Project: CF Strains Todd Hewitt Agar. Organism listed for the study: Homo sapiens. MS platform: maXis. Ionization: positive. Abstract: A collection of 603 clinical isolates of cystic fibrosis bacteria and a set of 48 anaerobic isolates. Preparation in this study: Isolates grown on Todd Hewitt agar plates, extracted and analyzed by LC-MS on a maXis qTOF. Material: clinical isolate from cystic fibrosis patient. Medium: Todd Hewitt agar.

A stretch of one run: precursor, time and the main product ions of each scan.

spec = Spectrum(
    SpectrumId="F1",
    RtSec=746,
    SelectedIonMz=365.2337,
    mass_to_charge=[91.0011, 110.1277, 159.0097, 162.1311, 172.8858, 183.2357, 184.9363, 227.0118, 335.3855, 363.2533],
    RelativeIntensity=[0.554, 0.804, 0.685, 0.663, 0.859, 1.000, 0.978, 0.554, 0.717, 0.543]
)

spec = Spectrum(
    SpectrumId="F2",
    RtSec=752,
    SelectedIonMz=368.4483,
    mass_to_charge=[85.1036, 90.9843, 137.9947, 176.0816, 184.1746, 215.0384, 244.2892, 324.3470, 325.3493, 368.4482],
    RelativeIntensity=[0.056, 0.067, 0.051, 0.105, 0.050, 0.054, 0.056, 0.129, 0.064, 1.000]
)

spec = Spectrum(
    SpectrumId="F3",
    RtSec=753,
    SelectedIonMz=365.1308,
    mass_to_charge=[134.9972, 156.0977, 158.9645, 183.1814, 199.1476, 210.0398, 264.8792, 268.3002, 299.1207, 365.1340],
    RelativeIntensity=[0.821, 0.476, 0.595, 1.000, 0.440, 0.619, 0.512, 0.607, 0.476, 0.536]
)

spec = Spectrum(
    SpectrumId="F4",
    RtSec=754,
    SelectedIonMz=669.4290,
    mass_to_charge=[87.0413, 132.9858, 134.9993, 158.9601, 226.9469, 274.1796, 484.3533, 511.3006, 667.7814, 669.4315],
    RelativeIntensity=[0.201, 0.150, 0.235, 0.291, 0.211, 0.143, 0.148, 0.167, 0.196, 1.000]
)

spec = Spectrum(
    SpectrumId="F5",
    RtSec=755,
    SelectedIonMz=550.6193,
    mass_to_charge=[90.9788, 97.0652, 113.0928, 162.0518, 176.0640, 184.9753, 483.1684, 517.1563, 530.3312, 550.6180],
    RelativeIntensity=[0.064, 0.072, 0.066, 0.071, 0.162, 0.080, 0.065, 0.074, 0.071, 1.000]
)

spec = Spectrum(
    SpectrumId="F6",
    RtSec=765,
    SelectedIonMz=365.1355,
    mass_to_charge=[91.9802, 161.0182, 162.0509, 162.9944, 183.1789, 188.1438, 291.2078, 337.8069, 349.3213, 365.1309],
    RelativeIntensity=[0.735, 1.000, 0.687, 0.675, 0.578, 0.639, 0.687, 0.639, 0.663, 0.578]
)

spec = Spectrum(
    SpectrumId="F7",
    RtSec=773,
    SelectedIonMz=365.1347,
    mass_to_charge=[90.9760, 145.0747, 162.0688, 183.1891, 240.9652, 259.1379, 274.2321, 291.1492, 362.3393, 363.3315],
    RelativeIntensity=[0.957, 0.580, 0.725, 0.797, 1.000, 0.826, 0.783, 0.855, 0.623, 0.768]
)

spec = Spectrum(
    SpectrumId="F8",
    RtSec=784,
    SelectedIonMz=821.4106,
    mass_to_charge=[131.0737, 158.1487, 161.7963, 164.0953, 568.3537, 597.3829, 685.4332, 685.5244, 686.4357, 687.4420],
    RelativeIntensity=[0.059, 0.089, 0.058, 0.048, 0.051, 0.057, 1.000, 0.075, 0.580, 0.102]
)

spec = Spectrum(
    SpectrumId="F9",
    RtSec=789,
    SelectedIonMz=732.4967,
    mass_to_charge=[171.0040, 495.2570, 581.6964, 607.3875, 663.4520, 686.4389, 687.4429, 688.4412, 689.4475, 690.4634],
    RelativeIntensity=[0.067, 0.081, 0.075, 0.107, 0.196, 0.155, 1.000, 0.616, 0.298, 0.077]
)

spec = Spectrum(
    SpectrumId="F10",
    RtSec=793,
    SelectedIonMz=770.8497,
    mass_to_charge=[108.0801, 110.0714, 158.9635, 226.9512, 294.9442, 362.9254, 430.9155, 498.9042, 566.9016, 687.4937],
    RelativeIntensity=[0.270, 0.384, 0.168, 1.000, 0.301, 0.652, 0.617, 0.161, 0.166, 0.160]
)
